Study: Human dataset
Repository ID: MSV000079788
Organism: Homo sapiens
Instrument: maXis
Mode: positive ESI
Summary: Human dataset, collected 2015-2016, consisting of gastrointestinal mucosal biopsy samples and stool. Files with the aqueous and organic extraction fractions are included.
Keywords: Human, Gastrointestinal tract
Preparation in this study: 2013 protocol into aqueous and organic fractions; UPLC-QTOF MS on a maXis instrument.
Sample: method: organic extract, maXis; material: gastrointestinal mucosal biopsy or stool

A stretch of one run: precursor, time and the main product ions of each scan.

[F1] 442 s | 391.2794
389.2614 999;
391.2814 389;
264.2647 143;
331.9478 134;
173.0335 130;
343.2586 126;
198.0818 125;
298.9872 121;
199.0650 119;
215.1064 119;
238.8556 119;
207.0295 117;
147.0098 112;
184.8647 112;
277.1098 110;
233.9047 108;
249.1104 108;
103.0552 106

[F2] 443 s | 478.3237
478.3221 999;
308.3292 846;
184.0736 525;
437.1312 449;
113.0015 437;
341.2323 389;
155.0063 337;
309.3292 333;
156.9875 321;
326.3412 317;
111.0396 309;
176.9884 289;
209.0766 289;
236.0040 281;
337.2782 277;
121.1011 265;
233.0482 265;
369.9730 265

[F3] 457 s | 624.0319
622.0285 999;
540.0045 142;
477.9860 50;
558.0151 48;
393.9690 41;
475.9912 33;
455.9859 31

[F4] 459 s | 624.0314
622.0286 999;
540.0047 122;
477.9879 50;
558.0146 36;
393.9683 35;
475.9919 34

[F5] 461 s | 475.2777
475.2768 999;
341.3019 442;
134.9805 251;
184.0701 204;
209.0151 158;
457.2552 130;
256.0155 121;
381.3015 116;
277.1889 113;
135.0027 108;
342.3058 108;
333.1907 106;
148.0840 105;
217.0873 98;
267.0799 98;
124.0911 93;
222.9754 93;
286.2636 93

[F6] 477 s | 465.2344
465.2369 999;
409.1721 311;
137.0405 200;
327.1843 140;
463.3494 140;
310.1219 138;
283.0877 127;
410.1722 127;
151.0914 125;
397.2622 124;
285.1693 122;
294.3152 122;
379.0085 122;
378.0610 120;
302.1783 116;
213.0820 115;
325.1595 111;
170.0913 109

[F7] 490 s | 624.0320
622.0289 999;
540.0049 111;
477.9871 45;
558.0145 37

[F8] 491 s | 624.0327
622.0289 999;
540.0048 140;
477.9883 53;
558.0152 45;
475.9921 38

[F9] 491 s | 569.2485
569.2502 999;
365.2509 220;
337.2453 217;
184.0726 193;
309.1806 172;
567.2774 155;
298.0804 138;
329.9082 134;
212.7659 132;
271.2020 129;
111.1381 120;
345.9706 119;
472.2758 119;
361.2654 117;
366.2405 117;
463.3547 117;
469.7090 112;
452.9733 110

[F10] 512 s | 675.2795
675.2798 999;
184.0704 132;
367.1899 64;
351.2466 57;
368.1950 57;
177.1126 51;
410.1772 47;
668.7855 47;
409.1773 46;
289.0905 44;
337.2416 44;
673.3289 42;
161.1414 40;
256.1652 40;
343.2240 40;
471.1278 40;
260.0645 39;
376.2352 39

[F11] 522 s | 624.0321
622.0286 999;
540.0045 124;
477.9873 52;
558.0141 39;
393.9692 34;
475.9925 30

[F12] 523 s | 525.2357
525.2330 999;
391.1614 148;
341.3003 122;
184.0710 50;
339.2129 48;
523.3687 48;
187.0343 47;
339.2961 45;
100.0744 45;
304.0263 42;
450.7379 42;
156.9924 41;
504.3499 41;
252.9114 41;
318.9767 41;
301.1357 40;
195.1216 39;
217.1548 39

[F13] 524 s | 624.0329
622.0286 999;
540.0042 127;
477.9868 51;
558.0145 43;
475.9917 33

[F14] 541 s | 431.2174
431.2162 999;
133.9286 246;
185.0051 184;
268.8827 155;
273.8303 151;
171.2132 147;
179.0038 144;
185.1079 135;
255.0814 135;
240.9428 129;
124.9674 127;
169.0492 126;
131.0026 124;
199.0253 116;
261.1064 116;
151.9845 115;
207.0322 115;
125.0006 113

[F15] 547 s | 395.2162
174.9871 999;
189.0029 842;
170.9920 587;
173.0090 568;
158.9922 513;
130.9988 395;
185.0090 374;
157.0135 314;
156.9771 292;
184.9836 292;
190.9980 289;
142.9936 277;
167.0339 270;
331.1744 266;
176.9837 259;
199.0012 259;
172.9866 243;
153.0180 230

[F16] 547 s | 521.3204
521.3194 999;
184.0728 43;
465.2570 34;
396.1213 29;
121.1019 23;
519.2685 20;
155.0106 19;
518.4054 19;
109.1059 17;
283.0899 17;
258.1149 16;
188.9373 16;
135.1131 16;
395.1123 16;
157.1014 16;
382.2063 16;
403.3075 16;
461.3625 16

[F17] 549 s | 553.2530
553.2533 999;
419.1807 71;
119.0853 53;
341.1660 52;
420.1798 48;
343.1847 43;
313.2040 39;
506.3628 38;
320.2177 36;
504.3491 36;
423.8798 35;
442.6842 33;
406.3086 31;
331.2179 30;
67.9826 29;
303.2434 29;
257.1906 29;
339.2119 29

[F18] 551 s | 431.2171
431.2181 999;
200.1911 143;
339.2144 140;
154.0327 129;
218.0462 121;
133.9332 118;
423.0536 118;
167.0409 115;
131.0891 110;
351.1176 110;
135.0674 108;
155.0310 104;
219.9759 104;
169.0249 101;
231.0979 101;
409.8542 99;
157.1169 97;
191.0010 97

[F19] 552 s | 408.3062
250.1777 999;
184.0710 730;
264.2679 691;
164.1003 501;
192.1341 326;
206.1460 297;
251.1769 269;
178.1198 261;
266.1702 253;
297.1057 250;
96.0960 222;
353.1778 216;
140.9919 211;
186.0899 196;
221.1750 196;
195.1524 193;
151.0723 190;
284.9772 183

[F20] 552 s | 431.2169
431.2153 999;
124.9985 180;
198.9987 120;
174.9908 117;
192.9593 114;
310.6753 114;
185.0052 112;
187.0684 112;
131.9333 111;
393.1979 111;
187.0412 109;
165.0201 106;
174.9632 104;
177.1232 103;
189.9339 101;
163.0145 100;
184.9836 100;
222.1364 100

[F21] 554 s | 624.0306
622.0280 999;
540.0046 121;
477.9884 57;
558.0135 47;
455.9848 37;
475.9915 34

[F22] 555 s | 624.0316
622.0285 999;
540.0044 128;
477.9871 57;
558.0148 48;
455.9850 35

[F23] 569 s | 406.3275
184.0705 999;
264.2646 751;
360.3211 516;
406.3300 246;
185.0738 180;
295.1330 175;
237.1383 169;
327.2204 165;
217.7529 154;
124.9963 152;
169.0095 150;
145.0162 148;
143.9816 145;
229.1501 145;
195.0719 143;
224.1705 135;
192.0107 133;
177.0387 130

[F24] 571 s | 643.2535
643.2518 999;
375.1420 41;
391.1388 26;
392.1463 25;
622.2800 25;
623.2883 24;
443.3328 21;
504.3124 20;
519.3452 20;
255.1019 19;
290.3414 19;
184.0637 18;
502.3013 18;
378.2793 18;
357.1837 18;
601.9930 18;
177.1026 17;
419.0164 17

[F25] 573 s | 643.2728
643.2721 999;
391.1519 35;
624.2960 35;
641.4954 34;
393.2009 33;
251.1597 32;
196.0896 31;
301.8007 30;
386.0819 30;
374.9347 29;
640.3013 29;
535.5023 29;
168.0786 28;
325.1474 28;
286.2563 27;
309.0295 27;
405.6852 27;
393.8854 27

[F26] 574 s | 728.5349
339.2784 999;
337.2638 775;
184.0666 574;
589.5333 337;
392.2797 241;
338.2690 184;
591.5620 160;
590.5400 152;
95.0835 146;
321.2024 113;
504.3350 113;
165.1255 109;
121.0977 106;
393.2849 102;
227.1144 100;
450.3255 100;
203.1695 96;
382.2483 93

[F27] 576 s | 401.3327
401.3344 999;
175.1107 375;
115.9619 307;
117.9581 284;
383.3211 264;
253.1891 236;
135.1133 217;
159.1117 215;
109.0990 191;
126.9631 187;
107.0835 177;
135.0759 175;
149.0934 172;
157.0976 164;
189.1252 164;
151.9750 160;
131.0811 156;
133.0963 156

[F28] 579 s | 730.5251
184.0617 999;
337.2485 754;
339.2665 405;
338.2598 211;
340.2699 192;
590.5181 181;
147.1076 144;
591.5237 144;
307.2780 130;
265.2373 129;
589.5164 127;
588.5021 120;
390.2487 105;
504.3124 99;
263.2139 93;
393.0558 91;
295.2976 87;
393.2644 76

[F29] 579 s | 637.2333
581.1767 999;
393.0410 404;
525.1199 354;
336.9854 324;
582.1791 274;
637.2322 270;
526.1229 96;
147.0996 81;
469.0638 75;
394.0436 65;
239.0188 55;
583.1812 53;
337.9890 44

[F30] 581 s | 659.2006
659.2002 999;
583.1745 36;
639.2261 21;
637.2191 19;
581.1637 16;
336.9764 15;
582.1713 13;
391.1129 12;
640.2230 10;
393.0369 10;
638.2227 10;
525.1055 8;
395.0406 8;
526.1165 7;
527.1117 6;
147.0953 6;
184.0480 5

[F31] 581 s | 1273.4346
637.2218 999;
581.1661 342;
638.2243 310;
582.1696 107;
639.2261 60;
525.1108 32

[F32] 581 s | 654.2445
581.1662 999;
637.2205 671;
525.1105 301;
582.1680 279;
393.0337 233;
638.2239 224;
336.9793 207;
583.1703 80;
526.1148 71;
147.0963 49;
639.2269 47;
239.0146 46;
469.0556 45;
394.0370 43;
337.9829 37

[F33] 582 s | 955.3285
637.2211 999;
581.1664 635;
638.2241 331;
582.1688 200;
525.1107 117;
639.2273 75;
393.0331 60;
583.1723 38

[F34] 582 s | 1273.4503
637.2288 999;
581.1736 426;
638.2319 291;
582.1764 111;
639.2341 78;
525.1166 45

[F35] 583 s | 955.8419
637.2286 999;
581.1735 701;
638.2316 340;
582.1758 240;
525.1158 133;
639.2342 100;
393.0375 75;
583.1790 45;
526.1207 35;
336.9823 32

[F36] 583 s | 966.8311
659.2072 999;
637.2275 973;
581.1720 741;
638.2305 493;
660.2107 394;
582.1741 271;
525.1182 157;
393.0366 119;
639.2323 92;
661.2184 58;
583.1753 57;
637.3109 53;
336.9827 49;
677.2155 35;
526.1214 34

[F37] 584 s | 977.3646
659.2371 999;
660.2400 499;
637.2579 121;
661.2444 116;
581.2015 78;
638.2560 73;
659.3750 40;
678.2469 36;
184.0596 32;
662.2411 31

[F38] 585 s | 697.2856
659.2347 999;
660.2396 235;
581.1988 212;
637.2552 108;
659.3122 58;
147.1058 51;
336.9926 48;
582.2036 48;
638.2645 45;
184.0578 39;
661.2360 35;
186.0619 33

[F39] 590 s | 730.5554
184.0686 999;
337.2671 471;
339.2803 331;
589.5402 285;
591.5422 222;
590.5491 206;
340.2867 160;
338.2682 159;
392.2831 140;
312.3146 78;
587.5261 77;
517.9839 74;
135.1111 73;
245.2177 69;
307.2891 68;
95.0832 66;
341.2832 64;
359.2475 63

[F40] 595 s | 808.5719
184.0706 999;
808.5709 195;
146.9801 155;
185.0747 125;
749.5011 121;
625.5092 103;
626.5106 63;
603.5258 56;
604.5436 49;
750.5037 42;
124.9975 42;
751.5090 35;
605.5439 30

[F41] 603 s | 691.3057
691.3058 999;
184.0715 130;
637.2815 48;
79.9369 46;
227.1400 45;
667.9847 45;
361.1800 44;
312.0658 44;
414.1852 43;
671.3303 42;
434.8953 42;
321.2389 41;
321.7364 41;
359.2895 41;
178.1288 40;
195.1373 38;
478.3441 38;
602.0163 38

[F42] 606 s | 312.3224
312.3205 999;
132.9956 111;
149.1374 111;
148.0799 94;
182.1815 90;
271.1600 87;
151.9763 83;
102.0903 82;
158.1554 82;
284.2905 81;
256.2590 78;
185.0203 76;
195.1429 76;
216.1500 76;
288.0947 76;
93.0683 75;
116.1014 74;
134.9720 74

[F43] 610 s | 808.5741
146.9798 999;
808.5737 796;
184.0708 779;
625.5093 529;
749.4986 512;
603.5278 277;
626.5122 262;
750.5051 255;
604.5342 118;
751.5108 81;
627.5156 73;
467.2509 69;
147.9831 58;
207.9953 44;
185.0762 37;
265.2504 36;
605.5397 36;
443.2430 33

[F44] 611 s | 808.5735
146.9799 999;
184.0705 630;
808.5727 574;
625.5089 510;
749.4996 351;
626.5118 256;
603.5264 221;
750.5022 208;
604.5320 98;
627.5173 80;
751.5063 73;
605.5363 43;
467.2473 41;
265.2493 35;
185.0749 33

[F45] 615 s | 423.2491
174.9893 999;
158.9933 750;
170.9949 534;
173.0094 493;
176.9824 405;
189.0039 378;
187.0024 346;
191.0025 343;
341.1964 343;
199.0024 338;
359.2145 338;
184.9841 332;
195.0669 329;
203.0206 309;
181.0502 287;
377.2169 269;
131.0003 252;
201.0121 250

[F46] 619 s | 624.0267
622.0237 999;
540.0012 116;
477.9840 60;
558.0104 37;
475.9873 34;
393.9654 32

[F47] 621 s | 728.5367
337.2629 999;
339.2793 719;
184.0678 653;
589.5372 418;
338.2706 244;
263.2296 227;
266.2488 181;
306.2810 169;
307.2943 169;
392.2775 152;
367.3530 143;
308.2861 141;
215.0164 131;
155.0048 126;
166.1618 126;
377.2210 124;
147.9402 123;
340.2795 123

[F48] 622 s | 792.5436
605.5328 999;
184.0671 909;
606.5363 475;
185.0702 133;
607.5361 132;
186.0716 116;
341.2952 105;
267.2571 102;
352.2723 97;
339.2767 94;
265.2447 67;
247.2343 54;
789.5978 51;
608.5422 49;
340.2816 46;
109.0996 45;
354.2870 40;
123.1131 38

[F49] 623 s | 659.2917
659.2908 999;
161.1219 38;
184.0615 32;
274.0765 28;
186.0761 22;
577.4714 22;
153.0090 21;
185.0702 21;
173.1175 21;
121.0251 20;
321.2221 20;
548.2919 20;
198.0005 20;
173.0704 20;
353.1669 20;
469.3399 20;
205.1486 19;
656.4819 19

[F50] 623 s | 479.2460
479.2433 999;
339.2704 90;
95.0833 67;
197.1260 67;
191.1330 66;
141.1228 64;
436.2677 64;
165.1573 59;
172.9815 58;
352.1873 58;
447.1266 56;
439.2635 55;
279.0435 53;
163.0045 52;
125.1265 51;
375.1248 51;
435.2691 51;
173.9685 50

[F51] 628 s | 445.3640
445.3649 999;
184.0731 144;
147.0821 121;
241.9414 108;
271.2676 103;
171.1352 102;
181.0522 102;
183.0530 102;
289.1366 99;
290.1853 97;
334.1403 97;
109.1028 96;
208.0776 96;
124.9986 94;
174.9852 94;
238.1771 94;
172.0830 93;
181.0188 93

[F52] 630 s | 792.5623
605.5467 999;
184.0721 602;
606.5511 540;
607.5508 161;
185.0762 121;
265.2510 106;
352.2816 91;
186.0790 57;
267.2684 56;
111.1174 49;
341.3015 47;
354.2925 46;
339.2898 45;
135.1172 41;
109.1000 39;
123.1159 36;
353.2866 32;
95.0838 31

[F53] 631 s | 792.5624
605.5472 999;
184.0719 629;
606.5502 550;
607.5525 133;
185.0749 128;
352.2835 97;
267.2671 93;
341.2999 78;
339.2866 77;
265.2511 74;
186.0748 55;
608.5586 49;
247.2398 45;
421.2649 43;
354.2987 42;
353.2844 37;
109.1022 36;
788.5979 34

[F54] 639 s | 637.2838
637.2835 999;
449.1328 300;
581.2260 86;
450.1318 84;
147.1104 72;
239.0365 36;
525.1571 30;
231.0716 28;
264.2565 28;
582.2269 28;
451.1514 27;
369.1685 25;
339.1591 24;
287.1331 24;
492.3059 22;
215.1313 22;
515.2587 21;
269.1216 21

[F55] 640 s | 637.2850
637.2844 999;
449.1341 339;
581.2269 150;
147.1120 87;
450.1376 84;
271.1946 35;
582.2227 34;
148.1187 32;
295.0979 31;
525.1568 30;
313.1079 29;
393.0697 27;
283.1049 26;
264.2617 26;
339.1668 26;
635.4559 24;
181.0195 23;
272.1975 23

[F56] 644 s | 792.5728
605.5529 999;
184.0737 687;
606.5577 477;
185.0774 95;
607.5608 93;
267.2711 65;
352.2869 65;
341.3069 56;
265.2531 51;
186.0783 46;
109.1008 45;
339.2908 42;
605.6246 42;
121.1016 37;
155.0102 33

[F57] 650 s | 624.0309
622.0259 999;
540.0022 135;
477.9862 53;
558.0125 41;
393.9681 36;
455.9830 33

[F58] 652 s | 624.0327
622.0286 999;
540.0042 115;
558.0134 45;
477.9872 44;
393.9688 42;
475.9922 34

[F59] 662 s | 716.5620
264.2669 999;
184.0722 633;
518.4894 240;
252.2674 233;
265.2708 189;
282.2770 182;
519.4940 132;
536.5030 130;
339.2888 120;
698.5552 99;
506.4936 93;
520.4996 72;
537.5058 69;
283.2849 61;
272.2582 58;
538.5148 58;
507.4969 45;
254.2460 43

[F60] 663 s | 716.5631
264.2672 999;
184.0719 467;
518.4916 334;
252.2664 298;
536.5008 157;
265.2711 138;
282.2781 133;
519.4962 122;
506.4884 93;
520.5004 86;
698.5584 63;
537.5010 61;
272.2573 50;
283.2823 42;
247.2397 41;
699.5549 37;
109.0996 33;
253.2705 30
